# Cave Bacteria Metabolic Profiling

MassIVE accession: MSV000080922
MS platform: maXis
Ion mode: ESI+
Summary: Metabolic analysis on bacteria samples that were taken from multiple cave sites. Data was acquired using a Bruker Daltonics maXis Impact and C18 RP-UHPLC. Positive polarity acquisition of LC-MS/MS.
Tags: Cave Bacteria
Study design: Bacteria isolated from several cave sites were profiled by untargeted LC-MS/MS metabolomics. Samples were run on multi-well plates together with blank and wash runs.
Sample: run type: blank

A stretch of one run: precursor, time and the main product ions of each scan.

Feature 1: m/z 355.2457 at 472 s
{"mz_values": [99.0617,133.0023,139.1091,155.1019,165.0550,217.0047,230.1433,268.1230,353.2054,355.2474],
 "intensity_values": [13,9,9,14,11,21,13,9,15,100]}

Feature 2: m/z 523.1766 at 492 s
{"mz_values": [145.0187,228.8903,254.9250,268.9384,272.9342,294.9508,310.9895,314.9772,340.9982,351.2433],
 "intensity_values": [73,85,71,85,83,71,100,81,91,72]}

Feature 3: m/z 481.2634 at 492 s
{"mz_values": [81.0739,86.0688,127.9774,133.0896,180.2229,210.8786,219.9072,331.0018,435.2075,481.2610],
 "intensity_values": [12,12,12,16,13,12,12,15,15,100]}

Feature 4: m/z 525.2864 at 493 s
{"mz_values": [209.0870,254.9284,256.9218,268.9413,300.9862,322.0189,382.0549,406.0880,460.8093,525.2900],
 "intensity_values": [14,13,14,12,11,11,10,11,11,100]}

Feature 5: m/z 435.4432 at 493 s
{"mz_values": [98.9845,116.1435,167.0090,196.9744,200.2377,201.2425,270.3147,271.3256,331.1790,350.1933],
 "intensity_values": [10,6,5,5,100,13,25,8,7,6]}

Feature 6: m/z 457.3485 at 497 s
{"mz_values": [115.9576,127.0728,150.9586,217.8898,223.0993,268.9438,331.2045,341.6976,374.2060,457.3497],
 "intensity_values": [10,10,10,10,11,10,15,10,10,100]}

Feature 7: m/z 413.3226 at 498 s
{"mz_values": [93.9556,95.0842,105.0695,106.0662,109.0990,152.9924,181.0030,308.9667,331.2152,413.3246],
 "intensity_values": [11,21,14,12,17,11,11,12,11,100]}

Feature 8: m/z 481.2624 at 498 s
{"mz_values": [93.0733,116.9915,160.8882,173.0141,186.9184,277.9497,297.9776,307.0201,318.9941,481.2636],
 "intensity_values": [10,9,10,10,9,11,10,9,11,100]}

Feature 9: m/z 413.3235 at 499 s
{"mz_values": [97.0677,114.0901,141.1231,160.9801,165.0090,170.1216,253.0339,281.0804,302.1256,413.3260],
 "intensity_values": [8,16,10,8,8,9,7,8,7,100]}

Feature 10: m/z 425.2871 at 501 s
{"mz_values": [142.9987,156.9807,170.9947,172.9864,181.0527,184.9899,187.0057,324.3234,341.2008,425.2901],
 "intensity_values": [21,22,21,20,25,25,22,24,19,100]}

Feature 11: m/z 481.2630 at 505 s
{"mz_values": [133.0870,148.0855,173.0089,194.8924,196.8768,220.9312,388.2850,400.7906,445.8334,481.2633],
 "intensity_values": [12,10,11,11,10,10,11,10,10,100]}

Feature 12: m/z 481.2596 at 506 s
{"mz_values": [97.0989,115.9681,158.9675,211.0818,256.2658,350.4238,433.2959,441.2950,479.3337,481.2627],
 "intensity_values": [9,9,10,9,9,10,10,9,11,100]}

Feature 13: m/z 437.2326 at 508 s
{"mz_values": [98.9864,121.0619,185.0122,200.2383,201.2420,202.9076,270.3147,271.3163,315.1736,437.2347],
 "intensity_values": [9,10,14,100,31,7,35,10,10,75]}

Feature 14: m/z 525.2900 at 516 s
{"mz_values": [184.8941,200.2391,235.8930,297.0061,326.0013,344.7135,351.1930,367.2031,495.8512,525.2877],
 "intensity_values": [12,14,18,13,17,12,12,16,12,100]}

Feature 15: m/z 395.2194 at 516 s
{"mz_values": [130.9999,142.9988,153.0223,167.0359,170.9967,174.9908,184.9883,189.0040,331.1780,393.2117],
 "intensity_values": [29,39,36,31,40,100,35,50,31,33]}

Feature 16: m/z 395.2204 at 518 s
{"mz_values": [116.9754,156.9806,158.9981,167.0345,170.9969,173.0105,174.9916,185.0112,189.0069,313.1668],
 "intensity_values": [45,43,57,41,66,55,100,45,81,60]}

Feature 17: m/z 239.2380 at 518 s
{"mz_values": [75.9786,77.0375,95.0881,109.0886,115.9633,117.9611,150.0733,158.1885,181.1100,186.2213],
 "intensity_values": [18,20,17,18,27,32,18,61,19,100]}

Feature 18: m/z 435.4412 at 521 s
{"mz_values": [98.9850,116.9832,170.9928,173.0145,199.0228,200.2377,201.2414,270.3145,271.3180,313.1645],
 "intensity_values": [10,4,6,4,4,100,13,19,5,6]}

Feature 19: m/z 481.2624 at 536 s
{"mz_values": [98.9837,134.0932,153.0562,175.0147,185.0257,193.0576,224.9079,270.3078,301.0033,481.2621],
 "intensity_values": [20,11,11,13,10,11,10,13,10,100]}

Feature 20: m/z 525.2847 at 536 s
{"mz_values": [217.0834,276.9496,302.9308,321.1098,371.0656,386.1179,454.7161,459.7918,495.8256,525.2875],
 "intensity_values": [9,9,9,8,9,9,9,11,11,100]}

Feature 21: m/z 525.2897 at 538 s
{"mz_values": [89.0577,124.0390,146.0724,200.2393,244.8169,270.3240,394.1782,460.1149,477.8214,525.2882],
 "intensity_values": [11,11,11,13,11,13,12,15,17,100]}

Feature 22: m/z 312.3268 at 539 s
{"mz_values": [97.0665,116.9850,132.9860,184.2056,186.2209,197.8708,200.2380,268.3034,269.3072,312.3248],
 "intensity_values": [8,8,8,12,8,9,10,32,10,100]}

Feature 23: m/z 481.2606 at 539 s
{"mz_values": [98.9827,121.1012,141.0544,167.0104,240.0754,264.9811,333.1569,398.3290,461.4270,481.2614],
 "intensity_values": [14,14,8,8,8,8,11,8,8,100]}

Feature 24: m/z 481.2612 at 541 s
{"mz_values": [98.9852,116.9764,206.0256,212.9156,242.2858,278.9746,283.1712,344.2816,472.7579,481.2650],
 "intensity_values": [13,9,10,9,10,10,15,10,9,100]}

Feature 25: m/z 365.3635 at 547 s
{"mz_values": [93.0195,95.9350,107.1065,116.1455,117.1468,130.1611,164.8759,200.2377,201.2414,349.3232],
 "intensity_values": [4,4,4,10,4,4,4,100,22,9]}

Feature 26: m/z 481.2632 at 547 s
{"mz_values": [98.9827,130.1572,200.2421,242.2777,243.2865,278.9678,306.9930,308.9699,421.0894,481.2614],
 "intensity_values": [12,12,8,9,12,8,10,10,8,100]}

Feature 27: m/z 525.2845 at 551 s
{"mz_values": [89.0605,119.9556,121.1013,128.9687,138.1400,168.1412,200.2436,201.2348,297.9797,525.2899],
 "intensity_values": [9,10,9,9,9,9,10,9,12,100]}

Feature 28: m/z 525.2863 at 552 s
{"mz_values": [83.0872,169.0989,175.0174,181.0644,200.2393,222.1205,228.9113,256.9333,319.0793,525.2857],
 "intensity_values": [8,8,9,9,12,9,10,9,9,100]}

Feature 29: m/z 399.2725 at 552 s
{"mz_values": [115.9650,118.9657,153.0883,158.9801,165.0573,177.0031,196.9911,353.0758,384.3195,399.2735],
 "intensity_values": [35,19,12,11,11,11,11,12,12,100]}

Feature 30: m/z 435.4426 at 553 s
{"mz_values": [98.9844,116.1445,200.2381,201.2408,270.3154,271.3173],
 "intensity_values": [3,3,100,14,13,4]}

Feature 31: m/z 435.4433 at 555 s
{"mz_values": [98.9847,116.1446,178.9975,200.2381,201.2410,202.2411,270.3154,271.3219],
 "intensity_values": [4,5,2,100,15,3,27,3]}

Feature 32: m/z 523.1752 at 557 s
{"mz_values": [174.1165,200.2377,234.9156,240.9140,256.9218,257.9456,266.9272,278.9512,312.9754,521.3632],
 "intensity_values": [69,83,89,75,68,100,91,75,70,92]}

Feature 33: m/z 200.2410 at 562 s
{"mz_values": [114.1274,116.1439,117.1473,200.2388],
 "intensity_values": [2,19,2,100]}

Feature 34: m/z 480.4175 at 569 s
{"mz_values": [80.9753,98.9842,100.9899,102.0896,200.2377,201.2409,242.2862,243.2877,261.1317,270.3105],
 "intensity_values": [7,100,8,7,8,10,21,13,7,7]}

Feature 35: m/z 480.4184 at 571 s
{"mz_values": [82.9513,98.9852,130.1661,200.2381,237.1920,242.2851,243.2905,299.8008,340.0017,462.5229],
 "intensity_values": [7,100,10,9,8,24,10,7,7,7]}

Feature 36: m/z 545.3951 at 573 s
{"mz_values": [119.9948,130.1570,200.1957,200.2374,201.2412,229.2814,242.2872,270.3155,271.3192,513.4328],
 "intensity_values": [3,7,3,100,19,3,7,21,9,3]}

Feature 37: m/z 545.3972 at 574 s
{"mz_values": [87.0582,98.9984,102.0892,130.1616,131.1662,200.2383,201.2394,270.3157,271.3152,441.7992],
 "intensity_values": [3,4,3,6,4,100,17,23,9,4]}

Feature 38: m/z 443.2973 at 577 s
{"mz_values": [102.0936,186.0112,193.0963,196.0408,200.2372,201.2477,244.1209,269.1163,397.8016,443.2955],
 "intensity_values": [9,7,8,7,30,11,7,9,7,100]}

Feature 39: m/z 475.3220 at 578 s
{"mz_values": [96.0850,116.1421,121.0116,130.1562,133.0853,200.2372,201.2415,242.2838,270.3210,473.3063],
 "intensity_values": [4,4,4,4,5,100,22,9,7,19]}

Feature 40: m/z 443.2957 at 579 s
{"mz_values": [107.0854,130.1638,200.2385,201.2438,242.2795,258.0956,265.1074,317.7986,397.3181,443.2970],
 "intensity_values": [11,9,39,15,9,11,9,9,10,100]}

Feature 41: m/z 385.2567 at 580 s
{"mz_values": [101.9651,106.0661,109.1051,130.1596,159.1229,167.0860,291.2276,295.8319,383.3244,385.2573],
 "intensity_values": [20,14,15,16,12,11,14,12,16,100]}

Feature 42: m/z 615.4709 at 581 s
{"mz_values": [130.1595,131.1607,200.2358,268.9987,269.9483,270.3147,271.3212,418.1111,456.7994,613.3270],
 "intensity_values": [11,4,5,4,4,100,15,4,4,4]}

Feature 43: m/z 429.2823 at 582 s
{"mz_values": [85.0904,111.8609,118.9583,133.0906,153.0587,173.0662,179.0585,200.2396,427.3421,429.2824],
 "intensity_values": [8,7,11,15,9,8,7,21,7,100]}

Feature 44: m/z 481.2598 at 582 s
{"mz_values": [98.9852,102.0916,130.1647,195.1207,200.2362,242.2860,243.2964,244.2389,270.3215,481.2610],
 "intensity_values": [26,7,8,7,8,8,8,9,8,100]}

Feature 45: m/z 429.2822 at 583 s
{"mz_values": [107.0860,121.1034,130.1543,139.0737,168.1000,175.1199,200.2399,223.9818,228.1901,429.2828],
 "intensity_values": [9,8,12,8,10,8,18,10,8,100]}

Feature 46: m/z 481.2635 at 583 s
{"mz_values": [89.0615,98.9113,98.9840,200.2347,237.1646,242.2902,243.2904,270.3164,369.0658,481.2591],
 "intensity_values": [9,10,32,18,10,15,17,10,9,100]}

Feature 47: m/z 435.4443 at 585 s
{"mz_values": [98.9843,116.1427,200.2380,201.2414,270.3154,271.3163],
 "intensity_values": [6,3,100,15,19,6]}

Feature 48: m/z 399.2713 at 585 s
{"mz_values": [117.9602,130.1583,141.0050,187.1273,200.2369,214.2142,331.6858,338.8156,379.3178,399.2694],
 "intensity_values": [12,16,11,14,13,11,11,14,12,100]}

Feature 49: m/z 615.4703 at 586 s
{"mz_values": [89.0616,130.1585,133.0863,200.2395,201.2343,249.2976,270.3154,271.3185,532.9237,613.3324],
 "intensity_values": [5,15,6,12,6,5,100,21,5,6]}

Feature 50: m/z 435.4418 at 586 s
{"mz_values": [98.9848,130.1597,200.1707,200.2378,201.2426,270.3162,271.3160],
 "intensity_values": [11,3,2,100,16,34,9]}

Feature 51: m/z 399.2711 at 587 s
{"mz_values": [130.1579,133.9807,165.0576,176.9928,201.0152,296.2997,379.3167,397.2950,397.3335,399.2702],
 "intensity_values": [20,12,18,12,13,12,18,15,13,100]}

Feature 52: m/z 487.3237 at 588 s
{"mz_values": [102.1279,144.1778,200.2410,205.1167,257.3078,270.3180,271.3157,314.9811,430.3655,487.3235],
 "intensity_values": [7,15,13,6,7,10,7,7,6,100]}

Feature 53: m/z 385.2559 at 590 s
{"mz_values": [93.0720,105.0648,106.9935,110.0707,129.9661,130.1600,166.0523,201.0658,382.4052,385.2562],
 "intensity_values": [17,14,14,14,12,12,12,13,16,100]}

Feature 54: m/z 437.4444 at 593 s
{"mz_values": [98.9854,117.1466,156.9717,179.8871,186.2226,200.2380,201.2414,209.1563,270.3165,271.3181],
 "intensity_values": [44,4,3,3,6,100,16,3,38,8]}

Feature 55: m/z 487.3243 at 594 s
{"mz_values": [102.1300,142.1570,192.1752,200.2387,251.2318,256.3022,270.3122,354.9789,485.3465,487.3212],
 "intensity_values": [11,10,10,20,11,13,12,10,10,100]}

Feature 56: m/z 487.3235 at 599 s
{"mz_values": [81.0703,144.1737,207.9932,270.3151,283.2739,299.7218,359.1022,404.4781,485.3795,487.3236],
 "intensity_values": [8,8,8,10,8,8,10,8,10,100]}

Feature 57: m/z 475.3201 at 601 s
{"mz_values": [116.1430,130.1593,131.1631,200.2375,201.2409,242.2840,473.3094],
 "intensity_values": [4,5,2,100,16,2,14]}

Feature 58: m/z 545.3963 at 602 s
{"mz_values": [116.1489,200.2379,201.2396,270.3158,271.3191],
 "intensity_values": [2,100,17,31,9]}

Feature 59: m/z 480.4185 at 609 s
{"mz_values": [80.9798,98.9529,98.9851,100.9891,128.1147,200.2366,201.2440,202.2456,242.2871,243.2907],
 "intensity_values": [6,5,100,5,6,10,13,7,15,7]}

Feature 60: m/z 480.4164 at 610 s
{"mz_values": [98.9840,116.9958,177.1037,200.2370,201.2431,202.2451,242.2833,243.2848,283.1787,323.7370],
 "intensity_values": [100,10,9,27,13,11,28,11,15,9]}

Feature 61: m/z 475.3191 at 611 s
{"mz_values": [116.1414,130.1610,200.2380,201.2417,242.2867,270.3156,473.3071],
 "intensity_values": [3,3,100,14,4,3,10]}

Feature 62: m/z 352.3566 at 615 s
{"mz_values": [86.0976,86.1111,131.0857,158.1547,186.2271,200.2402,217.0073,284.2874,319.2177,352.3570],
 "intensity_values": [4,4,4,4,4,6,5,5,4,100]}

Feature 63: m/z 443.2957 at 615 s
{"mz_values": [100.1129,172.2113,200.2396,214.1268,243.0816,266.9489,335.1409,349.3196,396.8626,443.2982],
 "intensity_values": [6,8,16,5,6,6,6,5,5,100]}

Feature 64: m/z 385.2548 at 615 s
{"mz_values": [109.1071,135.1172,152.9899,200.2389,212.2403,274.1022,325.3231,382.4233,383.3419,385.2589],
 "intensity_values": [16,12,12,20,13,17,14,13,11,100]}

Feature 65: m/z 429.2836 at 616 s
{"mz_values": [80.9504,108.0860,163.1221,176.1341,177.0930,200.2360,231.1694,281.1768,319.2248,429.2826],
 "intensity_values": [8,8,7,7,7,27,7,8,7,100]}

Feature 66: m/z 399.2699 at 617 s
{"mz_values": [125.0330,137.0977,161.1358,187.0212,198.2179,201.2434,228.2352,299.3505,317.9973,399.2700],
 "intensity_values": [12,11,11,12,11,12,13,11,13,100]}

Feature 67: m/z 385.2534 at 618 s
{"mz_values": [105.0715,118.0732,130.1601,149.1080,162.0905,200.2237,369.1345,382.4023,383.2173,385.2568],
 "intensity_values": [11,11,13,12,12,12,10,14,12,100]}

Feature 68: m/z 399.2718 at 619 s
{"mz_values": [128.1410,130.1581,141.8654,151.0366,168.0845,178.1022,180.0841,333.2295,379.3060,399.2716],
 "intensity_values": [13,18,16,14,13,15,16,13,17,100]}

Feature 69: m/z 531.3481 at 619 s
{"mz_values": [116.1502,186.2201,200.2375,256.2983,257.3037,269.7688,270.3151,298.3469,417.2459,531.3490],
 "intensity_values": [9,9,46,31,19,9,39,38,8,100]}

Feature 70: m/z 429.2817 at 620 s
{"mz_values": [119.0798,130.1679,131.1631,200.2397,205.1136,275.2124,289.1251,401.4575,427.3454,429.2823],
 "intensity_values": [7,8,8,20,9,7,9,8,13,100]}

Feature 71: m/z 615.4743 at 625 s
{"mz_values": [73.8880,130.1588,151.8170,200.2387,201.2363,255.7539,270.3154,271.3175,272.3216,613.3599],
 "intensity_values": [3,5,3,15,4,4,100,20,6,4]}

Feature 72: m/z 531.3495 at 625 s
{"mz_values": [133.0862,186.2218,200.2384,228.2691,242.2876,256.2992,270.3154,271.3188,298.3458,531.3504],
 "intensity_values": [9,23,65,10,9,30,50,22,46,100]}

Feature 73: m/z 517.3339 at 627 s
{"mz_values": [92.9065,172.2102,200.2383,201.2371,242.2876,243.2902,270.3170,271.3215,284.3326,517.3328],
 "intensity_values": [10,13,63,12,30,10,30,17,21,100]}

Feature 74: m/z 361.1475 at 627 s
{"mz_values": [100.1110,125.0908,130.1611,160.1201,177.0912,190.9013,193.1572,200.1649,200.2386,361.1448],
 "intensity_values": [8,8,8,8,12,8,10,9,100,12]}

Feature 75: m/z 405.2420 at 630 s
{"mz_values": [116.1408,128.1458,130.1602,131.1643,172.2121,200.2396,201.2446,242.2841,270.3197,271.3210],
 "intensity_values": [6,12,100,11,5,43,12,8,16,5]}

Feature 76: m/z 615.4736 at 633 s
{"mz_values": [106.0642,157.9443,177.1143,200.2378,201.2453,223.0637,270.3162,271.3195,272.3234,357.0623],
 "intensity_values": [3,3,3,19,3,3,100,30,6,3]}

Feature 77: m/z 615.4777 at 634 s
{"mz_values": [90.0662,95.9060,133.0848,200.2391,270.3156,271.3198,272.3251,426.9292,526.2820,613.3294],
 "intensity_values": [3,3,3,14,100,20,3,3,3,4]}

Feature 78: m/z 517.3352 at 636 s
{"mz_values": [130.1591,172.2095,200.2406,201.2411,242.2853,270.3167,271.3165,284.3324,515.3734,517.3331],
 "intensity_values": [16,20,76,17,45,72,18,17,19,100]}

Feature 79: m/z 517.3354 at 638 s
{"mz_values": [172.2054,200.2393,201.2415,242.2883,243.2885,256.2970,270.3173,271.3213,284.3272,517.3341],
 "intensity_values": [18,59,19,39,18,21,60,23,21,100]}

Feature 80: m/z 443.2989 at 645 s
{"mz_values": [178.0521,200.2376,201.0123,201.2411,236.0519,243.2834,268.7971,272.3382,352.6754,443.2986],
 "intensity_values": [7,85,7,10,7,9,8,8,8,100]}

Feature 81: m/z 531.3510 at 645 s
{"mz_values": [186.2208,200.2381,201.2426,242.2876,256.3021,270.3141,271.3171,298.3450,299.3523,531.3483],
 "intensity_values": [11,59,18,12,26,100,31,68,9,83]}

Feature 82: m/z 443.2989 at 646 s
{"mz_values": [95.0864,115.9643,134.9906,172.2008,200.2377,201.2436,233.1418,270.3195,441.3349,443.2961],
 "intensity_values": [7,7,7,7,60,12,8,10,7,100]}

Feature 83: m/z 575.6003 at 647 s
{"mz_values": [130.1587,200.2370,201.2365,228.2708,229.2711,242.2901,270.3167,271.3192,272.3256,299.3410],
 "intensity_values": [9,12,6,8,6,3,100,23,6,5]}

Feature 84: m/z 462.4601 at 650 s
{"mz_values": [116.1422,186.2230,200.2379,201.2409,228.2683,229.2703,270.3158,271.3168,298.3468,460.2881],
 "intensity_values": [6,4,100,14,34,8,12,5,9,5]}

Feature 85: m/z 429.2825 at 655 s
{"mz_values": [116.1462,131.1678,165.0935,200.2382,225.2395,256.3014,267.1412,270.3178,302.1639,429.2805],
 "intensity_values": [9,7,12,22,9,8,7,7,8,100]}

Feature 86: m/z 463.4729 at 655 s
{"mz_values": [186.2256,200.2383,201.2425,228.2699,229.2756,270.3138,271.3163,272.3253,298.3468,299.3486],
 "intensity_values": [7,100,16,42,6,22,11,5,12,4]}

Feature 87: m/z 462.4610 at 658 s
{"mz_values": [116.1448,200.2379,201.2401,228.2681,229.2713,270.3164,271.3184,284.3353,298.3462,460.2903],
 "intensity_values": [6,100,21,45,6,18,10,4,8,5]}

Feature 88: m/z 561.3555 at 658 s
{"mz_values": [130.1597,200.2377,253.0651,256.2992,257.3092,270.3159,271.3214,272.3288,298.3434,559.3904],
 "intensity_values": [77,60,30,85,31,100,47,33,48,50]}

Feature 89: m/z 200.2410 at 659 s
{"mz_values": [114.1265,116.1441,117.1475,200.2385],
 "intensity_values": [1,18,2,100]}

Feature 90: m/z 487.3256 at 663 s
{"mz_values": [144.1754,200.2388,201.2431,214.2567,242.2845,256.2964,270.3160,271.3195,315.2323,487.3228],
 "intensity_values": [18,75,22,5,8,11,38,7,5,100]}

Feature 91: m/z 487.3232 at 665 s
{"mz_values": [52.9693,144.1768,169.0160,200.2371,201.2394,214.2480,228.2755,256.2990,270.3168,487.3259],
 "intensity_values": [6,20,6,100,14,11,8,21,24,90]}

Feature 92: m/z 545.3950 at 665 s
{"mz_values": [200.2375,201.2408,270.3147,271.3183],
 "intensity_values": [100,18,20,7]}

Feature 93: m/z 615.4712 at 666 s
{"mz_values": [86.1034,132.1001,163.0786,196.1824,200.2378,269.8531,270.3149,271.3180,272.3182,273.3353],
 "intensity_values": [2,3,2,2,13,2,100,26,5,3]}

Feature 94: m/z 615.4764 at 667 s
{"mz_values": [158.1940,177.1123,184.1991,186.2211,200.2392,228.2589,242.2887,270.3156,271.3186,272.3217],
 "intensity_values": [3,3,3,4,12,3,3,100,29,4]}

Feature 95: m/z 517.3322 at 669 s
{"mz_values": [98.9845,172.2049,200.2378,201.2413,242.2842,256.2999,270.3160,271.3203,284.3347,517.3296],
 "intensity_values": [11,16,62,21,46,31,38,21,17,100]}

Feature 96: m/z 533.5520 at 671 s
{"mz_values": [186.2193,200.2391,201.2406,242.2844,256.2995,270.3163,271.3206,298.3469,299.3515,531.3513],
 "intensity_values": [9,23,8,16,31,100,22,43,8,43]}

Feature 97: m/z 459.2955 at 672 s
{"mz_values": [116.1437,118.1257,172.1297,200.2396,201.2429,228.2695,270.3174,271.3206,298.3497,459.2925],
 "intensity_values": [5,5,4,100,23,6,20,4,5,31]}

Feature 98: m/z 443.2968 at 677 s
{"mz_values": [102.1305,130.1632,172.2143,200.2370,202.2449,228.2734,352.6775,397.2891,441.4106,443.2973],
 "intensity_values": [8,9,8,100,8,9,8,9,7,90]}

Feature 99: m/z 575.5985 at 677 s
{"mz_values": [116.0748,130.1598,200.2019,200.2377,228.2659,229.2707,260.9672,270.3152,271.3177,298.3448],
 "intensity_values": [3,3,3,23,13,6,3,100,20,4]}

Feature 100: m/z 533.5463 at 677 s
{"mz_values": [130.1601,200.2367,201.2393,228.2758,256.2976,270.3151,271.3159,298.3468,299.3485,531.3513],
 "intensity_values": [6,25,8,9,13,100,37,35,7,23]}
